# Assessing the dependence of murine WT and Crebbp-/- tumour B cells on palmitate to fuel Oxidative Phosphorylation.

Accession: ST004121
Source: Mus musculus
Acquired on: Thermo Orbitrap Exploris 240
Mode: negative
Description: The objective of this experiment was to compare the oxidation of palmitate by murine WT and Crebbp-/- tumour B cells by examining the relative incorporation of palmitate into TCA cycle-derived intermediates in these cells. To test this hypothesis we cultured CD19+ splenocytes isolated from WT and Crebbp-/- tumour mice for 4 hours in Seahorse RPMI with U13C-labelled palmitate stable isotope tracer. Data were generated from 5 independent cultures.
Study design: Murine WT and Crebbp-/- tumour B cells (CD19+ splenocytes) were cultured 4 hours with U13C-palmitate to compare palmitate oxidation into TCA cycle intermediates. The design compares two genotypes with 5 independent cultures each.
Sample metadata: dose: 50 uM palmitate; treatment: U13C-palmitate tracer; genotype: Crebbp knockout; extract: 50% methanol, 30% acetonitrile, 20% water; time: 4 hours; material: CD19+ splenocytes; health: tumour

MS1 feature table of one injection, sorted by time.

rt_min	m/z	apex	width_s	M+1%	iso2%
0.07	106.041	2.9e5	4	-	-
0.07	83.025	9.2e4	4	-	-
0.20	166.057	1.4e5	4	-	-
0.47	106.041	2.3e5	8	-	-
0.48	157.123	7.9e5	5	-	-
0.50	166.057	1.7e5	4	-	-
0.50	166.061	4.7e4	24	-	-
0.51	92.025	4.0e4	15	-	-
0.62	166.051	6.2e4	14	-	-
0.68	186.104	8.1e5	6	-	-
0.75	237.124	7.4e5	25	-	-
0.75	73.030	5.4e5	6	-	-
0.81	166.061	4.5e4	26	-	-
0.90	206.047	6.0e5	42	-	-
0.90	98.025	5.8e5	40	6	-
0.97	79.957	9.6e4	8	-	-
0.98	166.059	6.5e4	51	-	-
1.00	106.041	1.1e5	10	-	-
1.00	166.051	7.6e4	22	-	-
1.03	116.929	2.4e5	48	-	-
1.06	194.906	1.6e5	20	-	-
1.14	98.394	1.1e5	5	-	-
1.14	723.479	3.7e4	5	-	-
1.17	771.519	4.1e5	11	-	-
1.17	769.503	3.0e5	6	44	-
1.17	795.519	3.0e5	6	59	-
1.17	745.503	2.4e5	9	-	-
1.17	819.519	2.3e5	6	73	-
1.17	781.633	2.1e5	6	-	-
1.17	779.626	1.7e5	7	60	-
1.17	817.503	1.6e5	7	67	-
1.17	797.535	1.6e5	6	58	-
1.17	852.591	1.5e5	5	40	-
1.17	821.535	1.2e5	5	-	-
1.17	793.503	1.1e5	7	68	-
1.17	785.555	9.1e4	7	-	-
1.17	856.510	6.9e4	5	-	-
1.17	843.519	6.2e4	5	-	-
1.17	841.503	5.5e4	5	-	-
1.19	763.572	7.3e5	7	32	20
